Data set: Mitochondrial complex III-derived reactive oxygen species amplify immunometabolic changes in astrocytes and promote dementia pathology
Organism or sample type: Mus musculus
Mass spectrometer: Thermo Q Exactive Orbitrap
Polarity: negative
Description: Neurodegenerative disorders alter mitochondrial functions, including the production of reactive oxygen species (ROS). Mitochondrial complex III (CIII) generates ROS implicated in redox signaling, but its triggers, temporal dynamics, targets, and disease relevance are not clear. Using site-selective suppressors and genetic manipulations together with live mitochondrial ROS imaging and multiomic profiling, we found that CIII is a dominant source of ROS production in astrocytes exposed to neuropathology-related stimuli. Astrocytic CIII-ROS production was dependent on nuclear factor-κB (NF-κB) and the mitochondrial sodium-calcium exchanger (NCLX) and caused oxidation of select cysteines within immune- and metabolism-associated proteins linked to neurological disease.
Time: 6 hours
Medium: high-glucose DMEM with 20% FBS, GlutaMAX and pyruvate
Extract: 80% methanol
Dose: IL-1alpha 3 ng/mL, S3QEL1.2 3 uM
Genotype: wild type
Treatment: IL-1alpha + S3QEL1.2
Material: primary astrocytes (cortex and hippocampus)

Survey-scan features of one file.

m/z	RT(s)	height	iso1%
156.998	615	6.9e4	-
135.971	615	6.7e4	-
112.052	615	6.7e4	-
367.171	615	6.5e4	-
109.012	615	6.2e4	-
219.051	615	6.1e4	-
445.082	615	5.0e4	-
239.014	616	3.3e5	-
139.004	616	2.6e5	-
172.958	616	2.5e5	-
180.066	616	2.5e5	-
238.093	616	1.6e5	-
205.052	616	1.5e5	-
157.014	616	1.3e5	-
191.056	616	1.2e5	-
140.072	616	1.2e5	-
184.061	616	1.1e5	-
163.025	616	8.6e4	-
152.035	616	8.3e4	-
176.009	616	7.8e4	-
179.071	616	7.5e4	-
151.051	616	5.3e4	-
119.025	616	4.9e4	-
115.051	616	4.7e4	-
194.906	616	3.6e4	-
116.972	617	1.6e5	-
82.041	617	3.4e4	-
165.971	618	3.7e5	-
217.021	619	4.1e5	-
127.051	619	3.9e5	-
168.018	619	3.8e5	-
191.020	619	2.7e5	-
165.019	619	2.3e5	-
201.935	619	1.9e5	-
349.071	619	1.9e5	-
293.010	619	1.8e5	-
217.015	619	1.7e5	-
292.072	619	1.4e5	-
216.945	619	1.2e5	-
202.997	619	1.2e5	-
479.116	619	1.2e5	-
217.114	619	1.1e5	-
295.007	619	8.5e4	-
192.035	619	8.1e4	-
135.895	619	6.1e4	-
148.040	619	4.7e4	-
123.028	619	3.1e4	-
190.039	621	1.6e5	-
214.948	622	1.5e5	-
215.053	622	1.1e5	-
192.889	622	9.5e4	-
140.994	622	5.8e4	-
321.003	623	3.7e5	-
112.015	623	1.9e5	-
282.033	623	1.4e5	-
203.933	623	7.5e4	-
82.972	623	5.1e4	-
142.014	623	3.9e4	-
79.957	624	3.4e5	-
154.933	624	2.2e5	-
213.017	624	1.8e5	-
80.975	624	1.1e5	-
126.998	624	6.9e4	-
498.990	624	6.7e4	-
136.863	624	5.5e4	-
155.911	624	4.5e4	-
125.946	625	2.8e5	-
361.007	625	1.7e5	-
108.920	625	1.5e5	-
246.982	625	1.1e5	-
207.009	625	7.3e4	-
464.984	625	7.3e4	-
282.108	625	6.7e4	-
178.978	625	6.1e4	-
112.986	627	4.0e5	-
132.868	627	3.1e5	-
152.936	627	3.1e5	-
318.010	627	2.5e5	-
215.115	627	2.2e5	-
125.001	627	2.1e5	-
219.045	627	2.0e5	-
329.482	627	2.0e5	-
241.029	627	1.8e5	-
250.945	627	1.3e5	-
106.923	627	1.3e5	-
838.002	627	1.3e5	-
462.988	627	1.3e5	-
288.909	627	1.2e5	-
357.981	627	1.1e5	-
124.018	627	9.1e4	-
288.067	627	6.4e4	-
460.991	627	6.3e4	-
110.917	627	3.9e4	-
364.118	628	3.2e5	-
330.481	628	2.1e5	-
134.865	628	1.6e5	-
179.011	628	1.4e5	-
303.979	628	1.4e5	-
301.982	628	1.4e5	-
142.038	628	1.3e5	-
837.338	628	1.2e5	-
410.984	628	6.7e4	-
106.981	628	6.2e4	-
197.940	628	5.8e4	-
784.333	628	5.5e4	-
239.985	628	4.8e4	-
382.074	629	3.6e5	-
499.051	629	3.0e5	-
521.032	629	3.0e5	-
413.134	629	2.3e5	-
159.984	629	2.3e5	-
356.982	629	1.9e5	-
188.104	629	1.9e5	-
227.103	629	1.9e5	-
328.061	629	1.9e5	-
354.985	629	1.9e5	-
286.978	629	1.7e5	-
250.976	629	1.5e5	-
72.993	629	1.5e5	-
327.485	629	1.4e5	-
71.013	629	1.3e5	-
316.080	629	1.3e5	-
236.078	629	8.1e4	-
91.967	629	7.7e4	-
289.116	629	7.1e4	-
98.025	630	3.7e5	-
84.045	630	2.3e5	-
346.072	630	2.3e5	-
128.048	630	2.2e5	-
286.070	630	2.2e5	-
355.984	630	1.9e5	-
328.484	630	1.8e5	-
198.025	630	1.6e5	-
291.131	630	1.5e5	-
173.082	630	1.4e5	-
153.030	630	1.3e5	-
396.006	631	1.8e5	-
218.940	631	1.5e5	-
241.005	631	9.5e4	-
159.845	632	2.8e5	-
164.012	632	2.3e5	-
134.866	632	1.8e5	-
183.006	632	1.5e5	-
205.931	633	2.8e5	-
273.000	633	2.8e5	-
418.000	633	2.7e5	-
170.045	633	2.1e5	-
203.933	633	2.0e5	-
328.962	633	2.0e5	-
236.928	633	1.9e5	-
127.056	633	1.6e5	-
107.025	633	1.6e5	-
328.022	633	1.5e5	-
515.990	633	1.3e5	-
82.030	633	5.8e4	-
110.044	633	4.7e4	-
203.020	635	3.7e5	-
166.975	635	3.7e5	-
258.982	635	3.1e5	-
260.980	635	3.0e5	-
148.069	635	2.2e5	-
97.041	635	2.1e5	-
412.072	635	2.0e5	-
331.071	635	2.0e5	-
242.978	635	1.8e5	-
124.044	635	1.8e5	-
127.046	635	1.7e5	-
205.017	635	1.6e5	-
176.961	635	1.4e5	-
534.552	635	1.3e5	-
497.658	635	1.2e5	-
381.000	635	1.2e5	-
268.901	635	6.9e4	-
99.056	635	5.9e4	-
210.939	635	4.8e4	-
145.047	636	3.9e5	-
145.077	636	3.9e5	-
129.032	636	7.1e4	-
299.985	636	4.9e4	-
168.043	637	4.2e5	-
225.915	637	4.0e5	-
292.058	637	1.5e5	-
354.985	637	1.4e5	-
259.920	637	1.3e5	-
498.989	637	7.7e4	-
255.938	637	7.6e4	-
227.913	638	3.0e5	-
138.875	638	2.7e5	-
329.482	638	1.9e5	-
331.479	638	1.2e5	-
199.970	638	9.0e4	-
82.972	638	8.3e4	-
196.073	638	7.7e4	-
239.924	638	6.1e4	-
286.880	639	2.5e5	-
694.664	639	9.5e4	-
220.938	639	8.6e4	-
166.009	639	6.8e4	-
128.039	639	4.2e4	-
136.877	641	2.7e5	-
